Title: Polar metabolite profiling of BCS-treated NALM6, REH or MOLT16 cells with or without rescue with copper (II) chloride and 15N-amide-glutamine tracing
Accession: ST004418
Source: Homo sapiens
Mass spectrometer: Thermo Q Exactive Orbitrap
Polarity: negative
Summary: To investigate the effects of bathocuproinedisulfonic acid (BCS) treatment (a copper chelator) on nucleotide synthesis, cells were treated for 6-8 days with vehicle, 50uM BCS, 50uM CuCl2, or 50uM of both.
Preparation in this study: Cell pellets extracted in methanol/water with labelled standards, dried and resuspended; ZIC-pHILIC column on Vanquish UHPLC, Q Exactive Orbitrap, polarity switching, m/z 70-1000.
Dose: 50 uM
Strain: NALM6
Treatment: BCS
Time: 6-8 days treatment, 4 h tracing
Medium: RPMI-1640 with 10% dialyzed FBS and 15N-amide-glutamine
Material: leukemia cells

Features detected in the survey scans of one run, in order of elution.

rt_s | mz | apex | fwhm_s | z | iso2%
436 | 439.046 | 1.4e5 | 10 | - | -
436 | 520.961 | 1.4e5 | 10 | - | -
436 | 447.060 | 1.3e5 | 12 | - | -
436 | 237.062 | 1.2e5 | 7 | - | -
436 | 91.250 | 1.2e5 | 10 | - | -
436 | 750.974 | 1.1e5 | 6 | - | -
437 | 249.062 | 8.6e5 | 15 | - | -
437 | 322.997 | 1.9e5 | 12 | - | -
437 | 381.971 | 1.8e5 | 11 | - | -
437 | 364.961 | 1.4e5 | 12 | - | -
437 | 565.005 | 1.2e5 | 12 | 1 | -
438 | 124.000 | 1.9e6 | 15 | 1 | 9
438 | 177.042 | 1.1e6 | 59 | - | -
438 | 158.024 | 7.3e5 | 13 | - | -
438 | 518.964 | 6.3e5 | 10 | - | -
438 | 140.001 | 5.8e5 | 12 | - | -
438 | 113.037 | 3.0e5 | 13 | - | -
438 | 155.048 | 2.9e5 | 15 | - | -
438 | 151.053 | 2.9e5 | 13 | - | -
438 | 192.053 | 2.3e5 | 12 | - | -
438 | 169.063 | 1.7e5 | 13 | - | -
438 | 303.084 | 1.6e5 | 14 | - | -
438 | 263.041 | 1.5e5 | 11 | - | -
438 | 203.057 | 1.5e5 | 12 | - | -
438 | 244.008 | 1.4e5 | 11 | - | -
438 | 342.095 | 1.3e5 | 12 | - | -
438 | 201.089 | 1.2e5 | 19 | - | -
439 | 304.068 | 1.3e6 | 10 | - | -
439 | 241.021 | 8.7e5 | 12 | - | -
439 | 245.031 | 2.0e5 | 16 | - | -
439 | 579.001 | 1.7e5 | 11 | - | -
439 | 120.071 | 7.6e5 | 19 | - | -
439 | 150.003 | 6.5e5 | 15 | - | -
439 | 157.027 | 5.4e5 | 12 | - | -
439 | 197.032 | 3.7e5 | 12 | - | -
439 | 76.012 | 3.1e5 | 10 | - | -
439 | 126.021 | 3.0e5 | 18 | - | -
439 | 353.037 | 2.5e5 | 11 | - | -
439 | 273.073 | 2.4e5 | 13 | - | -
439 | 137.037 | 2.4e5 | 75 | - | -
439 | 72.993 | 2.2e5 | 50 | - | -
439 | 493.065 | 2.1e5 | 12 | - | -
439 | 292.012 | 1.6e5 | 13 | - | -
439 | 112.014 | 1.4e5 | 25 | - | -
439 | 221.031 | 1.4e5 | 8 | - | -
439 | 200.057 | 1.4e5 | 19 | - | -
439 | 504.081 | 1.3e5 | 9 | - | -
439 | 393.050 | 1.3e5 | 10 | - | -
439 | 154.982 | 1.3e5 | 37 | - | -
439 | 257.031 | 1.3e5 | 13 | - | -
439 | 301.068 | 1.2e5 | 10 | - | -
440 | 407.064 | 1.4e5 | 12 | - | -
441 | 230.011 | 2.1e6 | 12 | - | -
441 | 161.011 | 1.3e6 | 13 | - | -
441 | 127.005 | 5.6e5 | 29 | - | -
441 | 174.042 | 3.7e5 | 25 | - | -
441 | 201.983 | 2.7e5 | 13 | - | -
441 | 171.042 | 2.2e5 | 15 | - | -
441 | 188.021 | 2.2e5 | 10 | - | -
441 | 124.005 | 2.1e5 | 12 | - | -
441 | 73.030 | 1.9e5 | 61 | - | -
441 | 232.007 | 1.8e5 | 12 | - | -
441 | 219.015 | 1.6e5 | 18 | - | -
441 | 125.037 | 1.6e5 | 13 | - | -
441 | 291.975 | 1.6e5 | 15 | - | -
441 | 191.010 | 1.3e5 | 12 | - | -
441 | 255.063 | 1.2e5 | 14 | - | -
441 | 158.047 | 1.2e5 | 21 | - | -
441 | 77.013 | 1.1e5 | 9 | - | -
442 | 275.022 | 8.3e5 | 10 | - | -
442 | 431.095 | 3.4e5 | 13 | 1 | -
442 | 287.041 | 2.8e5 | 15 | - | -
442 | 373.022 | 2.1e5 | 7 | - | -
442 | 519.967 | 1.3e5 | 10 | - | -
442 | 361.023 | 1.0e6 | 5 | 1 | -
442 | 121.031 | 7.4e5 | 108 | - | -
442 | 187.099 | 4.2e5 | 16 | - | -
442 | 307.068 | 3.5e5 | 11 | - | -
442 | 315.017 | 3.0e5 | 7 | - | -
442 | 360.026 | 2.8e5 | 3 | - | -
442 | 140.037 | 1.9e5 | 74 | - | -
442 | 305.071 | 1.9e5 | 10 | - | -
442 | 152.997 | 1.9e5 | 9 | - | -
442 | 124.042 | 1.9e5 | 64 | - | -
442 | 182.996 | 1.5e5 | 27 | - | -
442 | 334.991 | 1.4e5 | 10 | - | -
442 | 170.011 | 1.4e5 | 47 | - | -
442 | 197.978 | 1.2e5 | 6 | - | -
442 | 250.066 | 1.2e5 | 12 | - | -
442 | 153.032 | 1.1e5 | 6 | - | -
443 | 94.981 | 1.5e6 | 6 | - | -
443 | 112.990 | 8.8e5 | 15 | - | -
443 | 71.014 | 8.5e5 | 31 | - | -
443 | 296.476 | 2.7e5 | 11 | 2 | -
443 | 114.021 | 2.1e5 | 78 | - | -
443 | 131.000 | 2.0e5 | 13 | - | -
443 | 113.997 | 1.8e5 | 7 | - | -
443 | 199.992 | 1.3e5 | 25 | - | -
445 | 586.993 | 1.8e6 | 6 | 1 | 9
445 | 229.987 | 1.5e6 | 3 | 1 | 12
445 | 350.976 | 1.0e6 | 6 | 1 | 8
445 | 275.980 | 7.3e5 | 3 | - | -
445 | 273.977 | 6.2e5 | 3 | 2 | -
445 | 303.975 | 5.3e5 | 3 | - | -
445 | 261.981 | 3.2e5 | 3 | - | -
445 | 594.981 | 2.4e5 | 6 | - | -
445 | 232.975 | 1.9e5 | 3 | - | -
445 | 233.982 | 1.9e5 | 3 | - | -
445 | 321.985 | 1.5e5 | 6 | - | -
445 | 242.982 | 1.3e5 | 6 | - | -
445 | 85.030 | 1.7e6 | 13 | - | -
445 | 135.032 | 1.4e6 | 25 | - | -
445 | 405.029 | 7.3e5 | 10 | 1 | -
445 | 166.016 | 1.7e5 | 84 | - | -
445 | 277.000 | 1.2e5 | 21 | - | -
446 | 343.029 | 1.3e5 | 12 | - | -
446 | 322.003 | 1.2e6 | 13 | 1 | -
446 | 126.907 | 7.3e5 | 10 | - | -
446 | 298.003 | 3.5e5 | 12 | - | -
446 | 196.980 | 2.3e5 | 15 | - | -
446 | 317.052 | 2.0e5 | 16 | - | -
446 | 217.017 | 1.9e5 | 9 | - | -
446 | 244.047 | 1.7e5 | 19 | - | -
446 | 316.739 | 1.5e5 | 7 | - | -
446 | 387.821 | 1.5e5 | 8 | - | -
446 | 406.992 | 1.4e5 | 10 | - | -
446 | 95.025 | 1.2e5 | 6 | - | -
448 | 294.994 | 4.4e5 | 13 | - | -
448 | 265.057 | 1.0e6 | 16 | - | -
448 | 228.997 | 6.7e5 | 12 | 1 | -
448 | 303.036 | 3.7e5 | 18 | - | -
448 | 593.960 | 3.4e5 | 15 | 1 | -
448 | 219.052 | 3.1e5 | 15 | - | -
448 | 273.062 | 2.5e5 | 19 | - | -
448 | 87.045 | 1.4e5 | 53 | - | -
448 | 157.088 | 1.2e5 | 62 | - | -
449 | 278.013 | 7.2e5 | 11 | 1 | 9
449 | 514.030 | 1.6e5 | 12 | 1 | -
449 | 289.029 | 1.9e6 | 11 | 1 | 3
449 | 461.075 | 1.5e6 | 22 | 1 | 4
449 | 275.997 | 9.9e5 | 20 | - | -
449 | 245.040 | 4.9e5 | 11 | - | -
449 | 319.988 | 4.1e5 | 11 | 1 | -
449 | 172.035 | 3.6e5 | 31 | - | -
449 | 151.063 | 2.7e5 | 18 | - | -
449 | 475.071 | 1.8e5 | 14 | - | -
449 | 465.070 | 1.7e5 | 9 | - | -
449 | 96.009 | 1.4e5 | 49 | - | -
449 | 183.001 | 1.3e5 | 25 | - | -
449 | 112.042 | 1.3e5 | 32 | - | -
449 | 246.000 | 1.2e5 | 4 | - | -
451 | 242.029 | 1.5e6 | 12 | 1 | 8
451 | 112.990 | 8.9e5 | 6 | - | -
451 | 243.052 | 6.5e5 | 39 | - | -
451 | 460.079 | 4.1e5 | 19 | - | -
451 | 189.092 | 2.3e5 | 10 | - | -
451 | 144.032 | 2.2e5 | 62 | - | -
451 | 398.045 | 1.9e5 | 12 | 1 | -
451 | 260.054 | 1.3e5 | 18 | - | -
451 | 189.042 | 1.2e5 | 7 | - | -
451 | 261.048 | 1.2e5 | 13 | - | -
451 | 293.998 | 1.1e5 | 16 | - | -
452 | 136.042 | 5.9e5 | 87 | - | -
452 | 121.042 | 1.2e5 | 33 | - | -
452 | 784.151 | 1.2e5 | 10 | - | -
452 | 169.016 | 1.2e5 | 15 | - | -
454 | 397.041 | 1.0e6 | 12 | - | -
454 | 293.052 | 5.1e5 | 18 | - | -
454 | 153.021 | 4.9e5 | 31 | - | -
454 | 275.041 | 4.4e5 | 17 | - | -
454 | 287.059 | 3.0e5 | 25 | - | -
454 | 469.084 | 1.7e5 | 18 | 1 | -
454 | 139.053 | 1.3e5 | 43 | - | -
455 | 113.026 | 3.6e5 | 56 | - | -
455 | 215.021 | 3.6e5 | 15 | - | -
455 | 91.030 | 2.2e5 | 55 | - | -
455 | 125.026 | 1.8e5 | 62 | - | -
457 | 99.009 | 1.7e6 | 10 | - | -
457 | 453.090 | 4.5e5 | 22 | - | -
457 | 297.047 | 3.8e5 | 9 | - | -
457 | 376.078 | 3.4e5 | 13 | 1 | -
457 | 355.053 | 2.2e5 | 12 | - | -
457 | 214.037 | 1.8e5 | 18 | - | -
457 | 187.074 | 1.6e5 | 12 | - | -
457 | 226.997 | 1.1e5 | 27 | - | -
458 | 253.003 | 2.1e5 | 9 | - | -
458 | 112.990 | 6.8e5 | 6 | - | -
458 | 189.022 | 5.5e5 | 9 | - | -
458 | 155.002 | 4.4e5 | 13 | - | -
458 | 225.041 | 2.3e5 | 42 | - | -
458 | 131.017 | 2.1e5 | 13 | - | -
458 | 458.904 | 1.7e5 | 6 | - | -
458 | 203.038 | 1.5e5 | 9 | - | -
460 | 304.036 | 1.6e6 | 16 | - | -
460 | 320.044 | 1.3e6 | 13 | - | -
460 | 233.048 | 6.6e5 | 10 | - | -
460 | 476.086 | 5.8e5 | 23 | 1 | -
460 | 374.078 | 5.1e5 | 13 | - | -
460 | 277.038 | 5.0e5 | 10 | - | -
460 | 531.117 | 4.6e5 | 15 | - | -
460 | 319.047 | 3.7e5 | 13 | - | -
460 | 152.037 | 3.3e5 | 92 | - | -
460 | 208.994 | 2.2e5 | 10 | - | -
460 | 475.090 | 1.9e5 | 23 | - | -
460 | 487.095 | 1.8e5 | 24 | - | -
460 | 99.020 | 1.5e5 | 44 | - | -
460 | 143.036 | 1.4e5 | 44 | - | -
460 | 279.036 | 1.4e5 | 9 | - | -
460 | 322.059 | 1.4e5 | 22 | - | -
460 | 261.043 | 1.3e5 | 15 | - | -
460 | 97.041 | 1.3e5 | 9 | - | -
460 | 207.024 | 1.3e5 | 24 | - | -
460 | 437.075 | 1.2e5 | 19 | - | -
463 | 474.087 | 1.7e5 | 21 | - | -
463 | 232.052 | 1.5e5 | 7 | - | -
463 | 199.037 | 1.3e5 | 22 | - | -
463 | 111.022 | 1.3e5 | 32 | - | -
463 | 468.101 | 1.1e5 | 25 | - | -
464 | 323.043 | 5.8e5 | 22 | 1 | -
464 | 118.016 | 6.1e5 | 50 | - | -
464 | 479.086 | 3.6e5 | 17 | 1 | -
464 | 151.998 | 2.4e5 | 7 | - | -
464 | 104.992 | 1.2e5 | 7 | - | -
464 | 131.000 | 1.2e5 | 10 | - | -
466 | 486.111 | 1.5e5 | 19 | - | -
466 | 143.073 | 1.2e5 | 18 | - | -
467 | 257.031 | 1.6e6 | 13 | - | -
467 | 131.019 | 6.5e5 | 9 | - | -
467 | 130.024 | 4.9e5 | 4 | - | -
467 | 189.053 | 4.4e5 | 41 | - | -
467 | 132.032 | 2.4e5 | 49 | - | -
467 | 425.058 | 2.0e5 | 15 | 1 | -
469 | 167.006 | 1.3e6 | 64 | - | -
469 | 123.017 | 4.8e5 | 65 | - | -
469 | 185.113 | 2.4e5 | 41 | - | -
469 | 129.032 | 2.2e5 | 93 | - | -
469 | 791.942 | 2.2e5 | 9 | - | -
469 | 170.011 | 2.0e5 | 49 | - | -
469 | 303.975 | 1.8e5 | 3 | - | -
469 | 207.031 | 1.5e5 | 39 | - | -
469 | 93.035 | 1.5e5 | 39 | - | -
469 | 286.057 | 1.4e5 | 15 | - | -
469 | 163.046 | 1.2e5 | 10 | - | -
470 | 127.042 | 1.1e5 | 46 | - | -
472 | 406.044 | 1.3e6 | 18 | 1 | -
472 | 162.042 | 1.3e6 | 50 | - | -
472 | 259.046 | 5.7e5 | 47 | - | -
472 | 398.058 | 4.9e5 | 33 | - | -
472 | 155.001 | 4.2e5 | 10 | - | -
472 | 294.083 | 2.9e5 | 15 | - | -
472 | 409.026 | 2.3e5 | 16 | - | -
472 | 523.076 | 2.2e5 | 15 | - | -
472 | 183.031 | 2.1e5 | 58 | - | -
472 | 207.035 | 1.8e5 | 30 | - | -
472 | 322.047 | 1.8e5 | 21 | - | -
472 | 403.033 | 1.7e5 | 15 | - | -
472 | 258.034 | 1.7e5 | 12 | - | -
472 | 575.107 | 1.4e5 | 16 | - | -
472 | 183.014 | 1.4e5 | 52 | - | -
472 | 584.978 | 1.4e5 | 12 | - | -
472 | 421.056 | 1.2e5 | 9 | - | -
473 | 424.055 | 2.6e5 | 13 | - | -
473 | 323.063 | 2.0e6 | 24 | 1 | 4
473 | 390.050 | 1.2e6 | 13 | 1 | -
473 | 80.965 | 1.1e6 | 30 | - | -
473 | 382.064 | 8.0e5 | 25 | - | -
473 | 131.019 | 7.6e5 | 6 | - | -
473 | 192.053 | 6.3e5 | 19 | - | -
473 | 112.990 | 6.0e5 | 12 | - | -
473 | 141.021 | 5.6e5 | 46 | - | -
473 | 505.066 | 4.4e5 | 15 | 1 | -
473 | 127.005 | 4.0e5 | 43 | - | -
473 | 405.048 | 3.9e5 | 24 | - | -
473 | 364.053 | 3.6e5 | 23 | - | -
473 | 304.049 | 3.5e5 | 22 | - | -
473 | 389.054 | 3.2e5 | 13 | - | -
473 | 151.998 | 3.0e5 | 9 | - | -
473 | 419.066 | 2.9e5 | 15 | - | -
473 | 291.009 | 2.9e5 | 12 | 1 | -
473 | 381.032 | 2.6e5 | 21 | 1 | -
473 | 377.073 | 1.5e5 | 22 | - | -
473 | 421.044 | 1.2e5 | 14 | - | -
473 | 251.998 | 1.2e5 | 15 | - | -
474 | 409.044 | 9.5e5 | 20 | 1 | -
474 | 401.058 | 4.4e5 | 33 | - | -
474 | 408.060 | 3.6e5 | 19 | - | -
474 | 408.047 | 2.5e5 | 12 | - | -
474 | 422.004 | 2.5e5 | 21 | 1 | -
474 | 405.060 | 2.0e5 | 15 | - | -
475 | 790.939 | 6.4e5 | 12 | - | -
475 | 325.998 | 2.6e5 | 15 | - | -
475 | 229.036 | 1.8e5 | 18 | - | -
475 | 372.972 | 1.6e5 | 16 | - | -
475 | 485.127 | 1.5e5 | 16 | - | -
475 | 272.089 | 1.5e5 | 13 | - | -
475 | 131.000 | 1.1e5 | 9 | - | -
476 | 504.083 | 1.8e5 | 13 | - | -
476 | 427.054 | 1.7e5 | 12 | - | -
476 | 616.087 | 1.7e5 | 23 | 1 | -
476 | 357.095 | 1.6e5 | 16 | - | -
476 | 426.071 | 1.3e5 | 13 | - | -
476 | 111.058 | 1.2e5 | 28 | - | -
476 | 216.033 | 1.2e5 | 7 | - | -
476 | 478.103 | 1.2e5 | 10 | - | -
476 | 143.073 | 1.2e5 | 15 | - | -
477 | 403.061 | 1.1e6 | 25 | - | -
477 | 404.045 | 2.4e5 | 34 | - | -
478 | 381.079 | 6.2e5 | 24 | 1 | -
478 | 112.990 | 5.0e5 | 6 | - | -
478 | 74.025 | 3.6e5 | 69 | - | -
478 | 81.046 | 3.3e5 | 55 | - | -
478 | 164.058 | 1.7e5 | 28 | - | -
478 | 360.072 | 1.6e5 | 11 | - | -
478 | 130.021 | 1.3e5 | 13 | - | -
479 | 98.025 | 4.0e5 | 72 | - | -
479 | 262.057 | 3.5e5 | 24 | - | -
479 | 233.048 | 2.4e5 | 4 | - | -
479 | 404.064 | 2.3e5 | 20 | - | -
479 | 364.070 | 1.5e5 | 12 | - | -
479 | 407.064 | 1.4e5 | 30 | - | -
479 | 376.033 | 1.2e5 | 9 | - | -
479 | 120.058 | 1.2e5 | 13 | - | -
481 | 336.075 | 2.0e5 | 12 | - | -
481 | 294.010 | 1.3e5 | 23 | - | -
481 | 111.022 | 1.2e5 | 15 | - | -
482 | 133.016 | 1.1e6 | 10 | - | -
482 | 131.019 | 8.3e5 | 9 | - | -
482 | 350.976 | 7.7e5 | 3 | - | -
482 | 131.036 | 2.4e5 | 22 | - | -
484 | 154.016 | 1.1e6 | 64 | - | -
484 | 110.026 | 5.2e5 | 83 | - | -
484 | 155.001 | 2.9e5 | 9 | - | -
484 | 82.030 | 2.4e5 | 36 | - | -
484 | 84.009 | 1.2e5 | 9 | - | -
485 | 87.009 | 1.6e6 | 61 | - | -
485 | 212.076 | 1.2e6 | 74 | - | -
485 | 112.990 | 6.6e5 | 12 | - | -
486 | 232.047 | 2.2e5 | 19 | - | -
486 | 254.699 | 2.0e5 | 6 | - | -
486 | 378.049 | 1.8e6 | 13 | 1 | -
486 | 362.054 | 1.6e6 | 11 | 1 | -
486 | 433.080 | 8.9e5 | 9 | 1 | -
486 | 477.070 | 8.1e5 | 16 | 1 | -
486 | 380.065 | 6.3e5 | 14 | - | -
486 | 320.063 | 6.3e5 | 12 | 1 | -
486 | 346.078 | 5.1e5 | 18 | 1 | -
486 | 151.998 | 5.0e5 | 18 | - | -
486 | 331.049 | 4.9e5 | 30 | - | -
486 | 166.055 | 4.4e5 | 19 | - | -
486 | 361.058 | 3.3e5 | 15 | - | -
486 | 165.021 | 3.1e5 | 58 | - | -
486 | 379.068 | 2.7e5 | 11 | - | -
486 | 204.052 | 2.5e5 | 15 | - | -
486 | 379.033 | 2.1e5 | 10 | - | -
486 | 96.978 | 2.0e5 | 44 | - | -
486 | 328.069 | 1.6e5 | 6 | - | -
486 | 348.039 | 1.5e5 | 6 | - | -
486 | 255.063 | 1.2e5 | 12 | - | -
486 | 465.070 | 1.2e5 | 13 | - | -
486 | 344.977 | 1.2e5 | 12 | - | -
488 | 377.053 | 6.4e5 | 13 | - | -
488 | 375.038 | 4.8e5 | 15 | - | -
488 | 305.052 | 4.4e5 | 37 | - | -
488 | 476.073 | 1.8e5 | 16 | - | -
488 | 243.063 | 1.3e5 | 9 | - | -
488 | 209.031 | 1.2e6 | 49 | 1 | -
488 | 201.042 | 7.2e5 | 55 | - | -
488 | 222.063 | 3.8e5 | 8 | - | -
488 | 403.556 | 3.8e5 | 12 | 1 | -
488 | 327.048 | 3.4e5 | 9 | 1 | -
488 | 159.031 | 3.3e5 | 34 | - | -
488 | 189.005 | 3.0e5 | 38 | - | -
488 | 393.049 | 2.6e5 | 10 | - | -
488 | 345.028 | 2.4e5 | 13 | - | -
488 | 365.043 | 2.3e5 | 12 | - | -
488 | 153.068 | 1.9e5 | 13 | - | -
488 | 495.081 | 1.7e5 | 11 | - | -
488 | 330.052 | 1.2e5 | 7 | - | -
489 | 274.001 | 5.7e5 | 3 | - | -
489 | 275.980 | 5.0e5 | 3 | - | -
489 | 273.977 | 4.9e5 | 3 | - | -
489 | 303.975 | 4.3e5 | 3 | - | -
489 | 261.981 | 2.7e5 | 4 | - | -
489 | 394.758 | 2.3e5 | 4 | - | -
489 | 319.048 | 2.2e5 | 12 | - | -
489 | 366.987 | 1.9e5 | 6 | - | -
489 | 398.956 | 1.4e5 | 9 | - | -
489 | 248.078 | 1.2e5 | 16 | - | -
489 | 168.014 | 7.1e5 | 59 | - | -
489 | 370.063 | 2.8e5 | 15 | - | -
489 | 164.040 | 2.8e5 | 10 | - | -
489 | 432.084 | 2.3e5 | 12 | - | -
489 | 315.034 | 2.0e5 | 25 | - | -
489 | 394.081 | 1.3e5 | 11 | - | -
489 | 127.022 | 1.2e5 | 6 | - | -
489 | 228.997 | 1.2e5 | 5 | - | -
489 | 212.019 | 1.1e5 | 7 | - | -
491 | 376.050 | 7.8e5 | 27 | - | -
491 | 246.062 | 4.0e5 | 13 | - | -
491 | 377.035 | 2.8e5 | 13 | - | -
